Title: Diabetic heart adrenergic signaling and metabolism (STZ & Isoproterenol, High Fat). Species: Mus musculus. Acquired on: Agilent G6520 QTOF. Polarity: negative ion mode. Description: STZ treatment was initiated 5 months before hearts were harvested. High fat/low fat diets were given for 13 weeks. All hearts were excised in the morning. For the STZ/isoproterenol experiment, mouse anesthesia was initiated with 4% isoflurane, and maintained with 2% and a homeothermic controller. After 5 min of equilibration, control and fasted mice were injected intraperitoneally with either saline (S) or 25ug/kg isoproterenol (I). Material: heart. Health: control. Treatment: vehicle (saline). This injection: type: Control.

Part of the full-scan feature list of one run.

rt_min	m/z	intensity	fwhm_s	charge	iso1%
7.64	182.008	4.9e4	14	1	7
7.66	149.982	7.4e3	13	-	-
7.80	595.275	8.8e3	21	1	30
7.87	175.038	1.0e4	357	-	-
7.89	572.468	7.0e3	48	1	42
7.99	149.057	4.3e3	13	-	-
8.07	742.522	5.6e3	96	-	-
8.15	131.067	5.3e3	14	1	10
8.25	182.043	5.1e3	27	-	-
8.27	181.961	7.1e3	16	-	-
8.32	242.170	1.1e4	13	-	-
8.35	417.991	8.6e3	21	1	15
8.35	881.550	4.2e3	30	1	52
8.37	909.530	2.2e4	44	1	58
8.37	286.971	5.7e3	32	-	-
8.47	628.161	6.8e3	70	1	27
8.72	127.004	5.2e3	32	-	-
8.72	1023.996	4.5e3	12	-	-
8.73	877.075	8.4e3	30	-	-
8.73	1124.603	4.8e3	24	-	-
8.75	250.018	1.2e4	35	-	-
8.78	1061.596	5.3e3	25	2	69
8.78	1188.107	5.2e3	24	2	100
8.78	117.053	5.1e3	12	-	-
8.80	249.016	1.6e5	34	-	-
8.80	876.074	3.5e4	30	-	-
8.80	1124.101	1.7e4	25	1	70
8.80	1044.994	1.2e4	31	1	26
8.80	1001.086	7.4e3	28	1	30
8.80	752.064	6.6e3	31	1	73
8.82	999.088	1.6e4	28	-	-
8.82	878.071	6.3e3	30	1	26
8.83	124.004	3.1e6	36	1	3
8.83	499.041	1.4e5	34	1	14
8.83	749.065	1.0e5	32	1	21
8.83	624.053	4.8e4	32	1	19
8.83	251.013	1.6e4	35	-	-
8.83	1186.610	7.6e3	23	1	109
8.85	874.077	9.6e4	30	1	25
8.85	79.956	6.6e3	35	-	-
8.85	106.978	5.7e3	35	-	-
8.85	1187.108	5.0e3	23	-	-
8.85	1125.601	4.5e3	24	2	203
8.87	374.028	1.8e4	35	-	-
8.87	1000.090	5.4e3	27	-	-
8.87	1197.599	4.4e3	26	1	112
8.97	896.058	2.5e4	38	1	24
8.97	1021.070	1.1e4	37	-	-
8.97	1023.067	4.9e3	36	-	-
8.98	1146.082	6.8e3	36	1	48
9.00	646.034	1.3e4	42	1	19
9.02	771.046	3.9e4	42	-	-
9.02	773.043	1.3e4	42	1	24
9.03	523.019	1.1e4	46	1	17
9.03	118.048	4.9e3	29	-	-
9.06	396.010	9.1e3	24	1	12
9.06	772.048	8.5e3	42	-	-
9.06	1043.052	6.6e3	14	1	31
9.08	521.022	5.5e4	46	1	13
9.08	918.040	1.0e4	13	1	25
9.10	793.028	1.9e4	14	1	22
9.10	957.580	8.9e3	44	1	56
9.10	668.016	6.0e3	14	1	23
9.10	1065.033	4.2e3	11	1	40
9.13	270.998	1.6e5	22	1	7
9.13	940.020	5.1e3	13	1	25
9.15	543.004	3.3e4	12	1	14
9.15	815.010	1.1e4	9	1	21
9.16	417.992	3.4e4	13	-	-
9.16	166.013	1.9e4	10	-	-
9.16	836.992	6.2e3	9	1	22
9.16	419.989	5.4e3	14	1	10
9.16	163.996	4.0e3	20	-	-
9.18	564.986	2.2e4	10	1	14
9.18	1032.526	5.1e3	20	1	61
9.18	983.982	4.0e3	11	1	21
9.20	711.978	8.6e3	10	1	20
9.20	858.973	5.0e3	8	1	23
9.23	439.046	1.5e4	15	1	16
9.23	475.950	5.2e3	12	-	-
9.23	586.039	5.0e3	12	1	18
9.25	328.956	4.5e3	14	-	-
9.26	292.052	6.0e4	21	1	11
9.26	497.003	6.2e3	13	1	14
9.28	181.961	1.5e4	22	-	-
9.30	151.999	7.2e3	12	-	-
9.30	196.025	6.8e3	12	1	11
9.30	314.033	6.6e3	27	1	13
9.31	174.084	1.2e4	21	-	-
9.31	460.100	1.2e4	18	1	21
9.33	127.048	5.9e4	26	-	-
9.33	350.010	1.1e4	19	1	14
9.33	183.958	5.3e3	26	-	-
9.35	145.058	4.9e5	24	1	6
9.35	131.079	1.8e4	23	1	8
9.35	518.057	6.9e3	17	-	-
9.36	128.034	2.1e4	30	1	9
9.36	178.013	1.2e4	11	1	9
9.38	481.154	9.7e3	13	-	-
9.38	168.042	4.6e3	23	-	-
9.38	342.132	4.4e3	15	-	-
9.40	313.106	6.9e4	17	1	14
9.40	227.059	1.1e4	25	1	12
9.40	109.038	7.2e3	25	-	-
9.41	335.088	1.4e4	18	1	15
9.41	371.063	1.2e4	18	1	16
9.41	539.119	7.2e3	18	1	23
9.41	169.014	4.0e3	12	-	-
9.43	203.015	3.8e4	21	1	8
9.43	429.021	4.3e3	16	-	-
9.46	167.039	6.5e4	26	-	-
9.46	207.037	8.8e3	18	-	-
9.46	357.069	7.6e3	18	1	15
9.46	249.040	4.6e3	19	-	-
9.46	393.046	4.5e3	18	1	14
9.51	224.997	8.4e3	24	1	9
9.56	124.992	1.3e4	11	-	-
9.69	568.256	5.1e3	18	-	-
9.74	126.007	4.0e3	21	-	-
9.83	141.013	1.5e4	54	-	-
9.83	59.013	6.1e3	52	-	-
9.84	122.964	9.1e3	34	-	-
9.84	246.892	5.6e3	30	-	-
9.86	188.934	1.2e4	27	-	-
9.88	228.926	4.5e3	25	-	-
9.93	104.033	6.0e3	23	-	-
10.09	131.043	8.6e3	25	-	-
10.24	154.058	3.0e4	35	1	10
10.32	888.540	4.1e3	34	1	22
10.34	943.489	4.7e3	42	-	-
10.36	94.923	4.8e3	30	-	-
10.36	134.892	4.5e3	31	-	-
10.37	885.531	9.8e4	36	1	52
10.39	441.122	4.6e3	27	1	33
10.41	92.926	7.1e3	30	-	-
10.41	870.544	7.1e3	31	1	46
10.41	862.535	5.7e3	32	-	-
10.42	266.797	4.8e3	20	-	-
10.44	699.461	1.0e4	22	1	50
10.47	268.794	8.0e3	20	-	-
10.47	270.791	5.7e3	19	-	-
10.49	145.051	1.6e4	9	-	-
10.49	868.544	1.4e4	31	1	57
10.49	861.532	1.1e4	29	-	-
10.51	300.032	7.8e3	9	-	-
10.54	270.968	5.5e3	5	-	-
10.56	983.547	8.7e3	5	-	-
10.62	188.934	6.9e3	39	-	-
10.66	246.892	4.7e3	32	-	-
10.69	221.005	1.1e4	16	1	14
10.69	89.022	5.3e3	12	-	-
10.69	193.002	5.2e3	14	1	10
10.69	214.042	4.0e3	21	-	-
10.71	115.018	8.2e4	14	1	5
10.71	111.003	6.9e3	13	-	-
10.71	223.013	4.9e3	11	-	-
10.72	187.037	1.1e6	14	1	7
10.72	186.041	2.7e5	14	-	-
10.72	1010.005	3.5e4	13	1	25
10.72	201.033	2.5e4	9	1	8
10.72	114.021	2.0e4	14	-	-
10.72	171.023	6.7e3	13	-	-
10.72	108.988	6.0e3	13	1	7
10.72	922.596	5.7e3	12	1	59
10.72	146.979	5.0e3	12	-	-
10.74	148.980	4.9e3	15	-	-
10.74	87.007	4.4e3	14	-	-
10.81	181.045	6.7e3	8	1	10
10.87	189.035	1.2e4	8	-	-
10.87	122.964	6.8e3	54	-	-
10.94	965.979	7.4e3	11	1	23
11.02	438.160	6.2e3	11	1	29
11.04	218.098	1.7e5	10	1	10
11.04	322.070	1.5e4	11	1	16
11.04	452.167	4.5e3	11	1	30
11.04	445.191	4.0e3	8	1	29
11.05	146.078	1.1e4	10	1	11
11.14	309.105	1.4e4	10	1	14
11.22	150.013	4.6e3	10	-	-
11.24	128.032	5.5e4	10	1	7
11.24	892.587	1.2e4	222	-	-
11.29	894.575	5.9e3	162	-	-
11.39	836.515	4.2e3	96	-	-
11.45	893.590	6.7e3	232	-	-
11.49	834.510	2.4e4	107	-	-
11.57	217.077	1.6e4	11	-	-
11.57	173.099	1.2e4	27	-	-
11.57	131.078	4.5e3	27	-	-
11.62	835.513	1.3e4	110	-	-
11.68	187.067	4.1e3	11	-	-
11.72	788.506	6.5e3	205	-	-
11.80	763.494	7.4e3	203	-	-
11.85	762.491	1.5e4	214	-	-
11.87	151.022	8.9e4	14	1	7
11.87	108.017	4.5e3	15	-	-
11.88	225.093	1.4e4	17	-	-
12.25	135.026	7.4e4	9	1	5
12.25	279.046	1.4e4	7	1	10
12.43	245.037	2.1e4	9	1	8
12.56	166.013	7.1e3	9	-	-
12.58	286.054	2.0e4	9	1	11
12.58	145.094	9.5e3	31	-	-
12.65	195.046	4.3e3	11	1	13
12.68	108.899	4.2e3	106	-	-
12.91	59.013	7.9e3	109	-	-
12.96	236.855	1.0e4	85	-	-
12.98	220.881	9.0e3	98	-	-
13.09	138.937	4.2e3	122	-	-
13.19	154.915	4.8e3	54	-	-
13.34	324.086	6.5e3	11	1	20
13.53	154.914	4.5e3	10	-	-
13.81	167.016	8.7e3	11	1	9
13.86	154.911	4.2e3	11	-	-
13.96	169.981	2.1e4	8	1	6
13.97	154.007	9.3e3	8	1	7
13.99	132.026	1.4e5	9	1	5
13.99	303.016	1.0e4	7	1	11
13.99	115.000	9.6e3	10	1	6
13.99	287.042	4.7e3	6	1	14
13.99	114.016	4.6e3	8	-	-
14.02	317.032	2.8e4	8	1	13
14.02	301.058	1.2e4	8	1	13
14.02	354.987	9.2e3	5	1	13
14.02	339.013	6.4e3	8	1	14
14.02	376.969	6.4e3	8	1	13
14.09	146.042	7.3e5	11	1	6
14.09	128.031	9.7e4	11	1	8
14.09	331.047	8.9e4	9	1	13
14.09	315.073	3.7e4	9	1	13
14.09	369.001	3.2e4	9	1	13
14.09	575.988	4.3e3	9	1	25
14.09	337.054	4.1e3	9	1	16
14.11	102.053	8.2e4	11	1	7
14.11	183.996	5.4e4	14	1	6
14.11	353.028	2.3e4	10	1	13
14.11	390.983	1.7e4	10	1	15
14.11	406.957	1.5e4	11	1	15
14.12	168.023	2.6e4	14	1	7
14.12	375.010	6.9e3	10	-	-
14.12	203.998	4.9e3	14	1	9
14.14	219.972	4.3e3	14	-	-
14.16	239.962	4.1e3	16	1	8
14.17	257.927	5.7e3	16	-	-
14.17	241.954	5.4e3	17	-	-
14.29	220.881	5.2e3	69	-	-
14.34	236.855	4.9e3	44	-	-
14.42	428.016	5.8e3	10	1	20
14.42	487.088	4.0e3	10	1	23
14.44	577.996	3.0e4	10	1	19
14.44	662.086	1.5e4	11	1	28
14.44	562.022	1.1e4	11	1	26
14.44	722.029	5.3e3	12	1	25
14.45	540.042	1.6e5	10	1	18
14.45	736.017	7.6e3	12	1	30
14.75	138.937	4.3e3	125	-	-
15.10	239.027	5.6e3	10	-	-
15.25	154.937	4.3e3	34	-	-
15.42	445.043	1.9e4	11	1	16
15.66	307.072	6.5e3	30	-	-
15.70	344.024	5.0e3	30	-	-
15.73	306.069	4.6e4	30	-	-
15.73	168.038	5.4e3	22	-	-
15.80	328.050	4.4e3	29	-	-
16.33	140.008	7.6e3	13	1	10
18.28	425.070	9.4e3	12	1	19
18.33	253.043	4.9e3	22	1	12
18.47	318.068	2.2e4	22	1	15
18.52	208.929	5.7e3	153	-	-
18.60	286.905	8.7e3	129	-	-
18.62	232.918	2.2e4	137	-	-
18.65	224.017	1.9e4	9	1	9
18.65	124.004	7.0e3	10	-	-
18.65	288.902	4.6e3	110	1	17
18.65	233.918	4.1e3	117	-	-
18.75	188.051	4.1e3	9	-	-
18.80	613.127	5.6e3	10	1	25
18.85	174.036	5.9e4	8	1	15
18.85	130.047	1.3e4	8	1	7
18.90	606.061	3.2e4	9	1	19
18.90	628.041	4.6e3	9	-	-
18.96	399.090	4.5e3	11	1	19
18.98	147.026	3.7e4	7	1	7
18.98	129.016	1.4e4	6	-	-
18.98	399.092	4.1e3	11	1	21
19.03	187.092	5.0e3	9	1	11
19.05	117.016	1.5e4	8	1	5
19.11	71.012	1.2e4	14	-	-
19.11	119.026	8.0e3	14	-	-
19.11	565.035	6.6e3	12	1	21
19.13	133.011	1.5e5	14	1	5
19.13	115.001	5.2e4	14	1	5
19.13	275.015	2.4e4	9	1	12
19.13	135.026	1.6e4	11	-	-
19.13	314.958	8.3e3	17	1	19
19.13	274.019	6.7e3	9	-	-
19.13	279.028	5.9e3	9	1	8
19.15	137.024	1.7e4	14	-	-
19.15	572.068	7.7e3	12	1	21
19.16	236.982	1.2e4	18	-	-
19.31	560.068	1.1e4	10	1	21
19.31	286.906	4.3e3	10	1	18
19.38	138.975	4.0e3	9	-	-
19.39	96.967	5.9e3	25	-	-
19.41	401.016	1.0e4	6	1	11
19.43	192.983	6.4e3	12	-	-
19.44	171.002	1.8e5	10	1	3
19.44	343.012	5.1e4	8	1	8
19.44	326.954	3.2e4	12	1	15
19.44	364.995	5.5e3	8	1	12
19.44	404.930	4.9e3	13	-	-
19.44	78.957	4.5e3	11	-	-
19.46	212.957	1.1e4	11	1	9
19.46	248.978	1.0e4	11	1	10
19.46	386.921	5.9e3	13	1	19
19.53	265.036	1.5e4	9	-	-
19.53	431.027	5.2e3	14	1	13
19.53	173.003	5.1e3	14	-	-
19.56	784.133	3.0e4	13	1	35
19.58	259.016	6.8e4	11	1	7
19.58	357.081	9.1e3	29	-	-
19.59	229.006	3.3e4	8	1	7
19.63	382.092	1.0e4	11	1	18
19.69	664.103	2.2e4	10	1	27
19.71	324.938	5.0e3	13	1	19
19.76	322.037	8.8e3	9	-	-
19.76	709.097	4.9e3	7	1	31
19.79	304.054	7.8e3	10	-	-
19.79	478.973	4.2e3	8	1	22
19.81	323.021	5.4e4	10	1	11
19.83	611.132	1.7e5	11	1	25
19.83	633.113	1.9e4	12	1	28
19.83	305.061	1.5e4	11	2	22
19.83	306.068	1.1e4	18	1	15
19.84	649.086	8.5e3	12	1	27
19.88	288.941	7.5e3	5	-	-
19.98	286.905	8.5e3	14	-	-
19.98	208.929	5.9e3	15	-	-
19.99	232.919	2.3e4	14	-	-
20.16	361.066	2.2e4	14	-	-
20.16	404.005	9.2e3	13	1	16
20.16	579.979	5.7e3	11	1	31
20.19	368.029	1.8e4	14	1	15
20.19	384.002	6.3e3	13	-	-
20.19	708.121	5.0e3	11	-	-
20.21	346.048	4.7e5	14	1	12
20.21	501.999	1.9e4	12	1	26
20.21	715.085	8.8e3	11	1	29
20.21	134.043	6.4e3	16	-	-
20.22	693.103	4.5e4	12	1	27
20.22	424.023	1.6e4	13	1	20
20.22	406.009	8.9e3	13	-	-
20.22	561.964	4.5e3	12	-	-
20.26	558.052	2.2e4	53	1	21
20.27	444.022	3.3e4	7	1	14
20.27	466.003	1.1e4	7	1	13
20.29	563.973	4.5e3	7	-	-
20.34	112.934	2.8e4	9	-	-
20.41	216.922	1.3e4	28	-	-
20.41	176.931	8.9e3	27	-	-
20.41	198.913	7.1e3	29	-	-
20.44	334.870	5.2e3	24	-	-
20.46	174.942	1.3e4	43	-	-
20.46	254.907	9.1e3	32	-	-
20.49	236.897	1.6e4	31	-	-
20.51	78.957	4.4e3	41	-	-
20.54	314.879	9.4e3	33	-	-
20.56	296.864	8.0e3	30	-	-
20.56	194.939	4.2e3	19	-	-
20.62	374.838	4.7e3	30	-	-
20.82	294.874	7.3e3	30	-	-
20.84	252.917	6.3e3	35	-	-
20.85	234.908	1.7e4	35	1	13
20.87	312.883	1.0e4	28	-	-
21.00	306.068	5.0e3	42	1	15
21.27	208.928	4.8e3	29	-	-
21.32	232.918	2.5e4	29	-	-
21.33	286.904	8.3e3	27	-	-
21.37	292.884	4.0e3	29	-	-
21.48	362.042	4.3e4	9	1	13
21.53	710.081	6.2e3	8	1	29
21.58	135.027	6.9e3	25	-	-
21.60	503.984	4.5e3	16	-	-
21.62	425.007	1.9e4	19	1	20
21.62	406.993	1.1e4	23	1	18
21.62	404.988	5.7e3	28	-	-
21.62	733.024	5.3e3	20	-	-
21.62	562.948	4.8e3	17	-	-
21.62	445.000	4.6e3	25	1	16
21.63	347.032	5.4e5	24	1	12
21.63	1043.109	4.6e3	17	1	41
21.65	695.071	6.3e4	20	1	27
21.65	502.982	2.0e4	16	-	-
21.65	580.959	5.3e3	16	1	40
21.65	210.995	4.9e3	26	-	-
21.65	718.054	4.3e3	20	-	-
21.68	369.013	3.5e4	27	1	15
21.68	384.985	1.2e4	27	1	15
21.70	717.052	1.4e4	23	-	-
21.80	446.956	1.4e4	14	1	26
21.82	194.900	5.5e4	13	-	-
